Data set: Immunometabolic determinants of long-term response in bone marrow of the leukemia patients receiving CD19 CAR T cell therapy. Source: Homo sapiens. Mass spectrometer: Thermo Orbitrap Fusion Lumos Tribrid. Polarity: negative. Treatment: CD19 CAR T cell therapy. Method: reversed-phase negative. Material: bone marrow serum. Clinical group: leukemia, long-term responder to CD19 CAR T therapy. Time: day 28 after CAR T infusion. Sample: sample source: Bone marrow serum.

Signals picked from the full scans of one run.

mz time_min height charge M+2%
347.033 8.71 3.8e5 - -
252.974 8.71 2.0e5 - -
317.023 8.72 6.0e5 - -
235.000 8.72 5.9e5 - -
233.021 8.72 2.4e5 - -
537.020 8.72 1.9e5 - -
383.982 8.73 3.1e5 - -
389.043 8.73 1.6e5 - -
213.023 8.74 1.1e6 - -
333.018 8.74 8.9e5 - -
272.997 8.74 8.4e5 - -
224.996 8.74 6.8e5 - -
427.040 8.74 4.1e5 - -
198.999 8.74 3.9e5 - -
301.202 8.74 2.0e5 - -
287.013 8.75 8.9e5 - -
230.988 8.75 7.2e5 - -
294.983 8.75 6.5e5 - -
271.001 8.75 5.9e5 - -
255.160 8.75 5.3e5 - -
367.039 8.75 3.2e5 - -
221.004 8.75 2.8e5 - -
236.096 8.75 2.6e5 - -
422.991 8.75 1.6e5 - -
219.005 8.76 4.7e5 - -
530.302 8.76 2.8e5 - -
547.042 8.76 2.0e5 - -
513.039 8.76 1.9e5 - -
316.987 8.77 7.9e5 - -
193.009 8.77 2.2e5 - -
140.996 8.77 2.2e5 - -
248.080 8.77 1.8e5 - -
318.983 8.78 9.8e5 - -
262.995 8.78 9.3e5 - -
447.135 8.78 8.0e5 - -
321.017 8.78 7.9e5 - -
281.003 8.78 7.8e5 - -
288.992 8.78 6.9e5 - -
296.979 8.78 6.5e5 - -
329.023 8.78 3.6e5 - -
143.071 8.78 2.4e5 - -
227.012 8.78 2.4e5 - -
242.943 8.78 2.2e5 - -
573.020 8.78 2.0e5 - -
359.208 8.78 2.0e5 - -
279.026 8.78 1.8e5 - -
349.049 8.78 1.7e5 - -
280.985 8.79 8.4e5 - -
315.008 8.79 8.3e5 - -
321.147 8.79 3.3e5 - -
303.007 8.80 8.9e5 - -
335.014 8.80 8.1e5 - -
277.010 8.81 4.9e5 - -
309.017 8.81 3.7e5 - -
611.381 8.81 2.5e5 - -
301.029 8.81 2.5e5 - -
525.039 8.81 2.0e5 - -
321.035 8.81 1.9e5 - -
346.995 8.82 9.8e5 - -
295.001 8.82 7.3e5 - -
582.213 8.82 7.2e5 - -
449.244 8.82 6.7e5 - -
539.216 8.82 6.5e5 - -
886.618 8.82 6.1e5 - -
395.034 8.82 4.1e5 - -
178.297 8.82 3.2e5 - -
363.045 8.82 2.2e5 - -
492.994 8.82 2.1e5 - -
239.013 8.82 2.1e5 - -
333.054 8.82 2.0e5 - -
403.040 8.82 2.0e5 - -
259.019 8.82 2.0e5 - -
319.019 8.83 6.1e5 - -
342.983 8.83 5.8e5 - -
351.045 8.83 4.5e5 - -
241.145 8.83 4.3e5 - -
251.012 8.83 4.2e5 - -
210.999 8.83 3.9e5 - -
487.042 8.83 2.3e5 - -
357.037 8.83 2.1e5 - -
331.039 8.83 2.0e5 - -
490.996 8.83 1.8e5 - -
267.006 8.84 7.8e5 - -
353.024 8.84 7.4e5 - -
307.019 8.84 6.8e5 - -
268.985 8.84 6.7e5 - -
352.086 8.84 4.4e5 - -
481.188 8.84 2.5e5 - -
389.043 8.84 1.8e5 - -
478.198 8.85 7.6e5 - -
375.026 8.85 4.5e5 - -
281.022 8.85 2.7e5 - -
269.013 8.85 2.6e5 - -
245.003 8.87 6.5e5 - -
547.022 8.87 2.1e5 - -
350.210 8.89 9.2e5 - -
332.998 8.89 9.2e5 - -
313.011 8.89 7.6e5 - -
261.016 8.89 4.8e5 - -
339.026 8.89 4.8e5 - -
356.979 8.89 2.4e5 - -
529.051 8.89 2.2e5 - -
502.997 8.89 2.0e5 - -
521.044 8.89 1.9e5 - -
173.926 8.91 2.0e5 - -
341.023 8.92 3.8e5 - -
140.996 8.92 1.8e5 - -
338.989 8.93 1.2e6 - -
516.294 8.93 1.0e6 - -
347.014 8.93 6.9e5 - -
306.982 8.93 5.4e5 - -
328.986 8.93 4.5e5 - -
407.033 8.93 4.2e5 - -
373.030 8.93 3.2e5 - -
513.038 8.93 2.2e5 - -
415.040 8.93 2.1e5 - -
521.007 8.93 2.1e5 - -
523.003 8.93 1.7e5 - -
516.994 8.93 1.7e5 - -
284.997 8.94 9.5e5 - -
385.030 8.94 5.7e5 - -
379.040 8.94 3.4e5 - -
285.207 8.94 3.4e5 - -
295.020 8.94 2.9e5 - -
245.021 8.94 2.1e5 - -
535.042 8.94 2.0e5 - -
553.013 8.95 2.1e5 - -
217.009 8.95 1.9e5 - -
374.989 8.96 1.1e6 - -
514.284 8.96 2.9e5 - -
356.023 8.96 2.1e5 - -
747.564 8.96 1.9e5 - -
325.010 8.97 1.1e6 - -
298.976 8.97 4.8e5 - -
459.047 8.97 3.6e5 - -
231.005 8.98 5.7e5 - -
134.895 8.99 3.8e5 - -
309.102 9.00 1.2e6 - -
337.010 9.01 1.1e6 - -
357.016 9.01 7.7e5 - -
349.029 9.01 4.5e5 - -
298.994 9.02 1.0e6 - -
611.381 9.02 3.4e5 - -
293.022 9.02 2.9e5 - -
342.007 9.02 2.2e5 - -
327.008 9.03 6.5e5 - -
311.013 9.03 6.2e5 - -
321.147 9.03 3.2e5 - -
309.171 9.04 1.2e6 - -
204.989 9.04 9.0e5 - -
529.206 9.04 8.5e5 - -
302.988 9.04 7.8e5 - -
369.035 9.04 7.8e5 - -
381.035 9.04 4.6e5 - -
187.134 9.04 4.3e5 - -
439.040 9.04 4.0e5 - -
334.977 9.04 3.8e5 - -
327.026 9.04 3.4e5 - -
325.029 9.04 2.9e5 - -
128.997 9.04 2.5e5 - -
232.984 9.05 7.6e5 - -
366.983 9.05 3.5e5 - -
383.051 9.05 3.4e5 - -
283.191 9.05 3.1e5 - -
525.038 9.05 2.5e5 - -
399.046 9.05 2.5e5 - -
537.039 9.05 2.3e5 - -
299.013 9.06 5.9e5 - -
216.989 9.06 4.8e5 - -
263.012 9.06 4.2e5 - -
464.315 9.06 3.6e5 - -
569.365 9.06 3.3e5 - -
371.032 9.06 3.2e5 - -
344.979 9.06 3.1e5 - -
365.143 9.06 2.7e5 - -
443.053 9.06 2.4e5 - -
353.004 9.07 1.1e6 - -
317.004 9.07 9.1e5 - -
344.998 9.07 8.6e5 - -
359.014 9.07 7.4e5 - -
285.207 9.07 3.7e5 - -
270.981 9.07 3.6e5 - -
361.029 9.07 3.6e5 - -
351.026 9.07 3.4e5 - -
411.046 9.07 3.1e5 - -
423.047 9.07 2.3e5 - -
370.995 9.08 1.0e6 - -
350.989 9.08 7.9e5 - -
330.983 9.08 3.6e5 - -
359.033 9.08 3.1e5 - -
551.035 9.08 2.1e5 - -
322.994 9.09 1.1e6 - -
379.020 9.09 6.7e5 - -
391.039 9.09 2.6e5 - -
524.336 9.11 9.4e5 1 -
508.341 9.11 3.0e5 - -
377.005 9.12 8.5e5 - -
392.980 9.12 3.7e5 - -
325.184 9.13 4.7e5 - -
571.023 9.13 2.4e5 - -
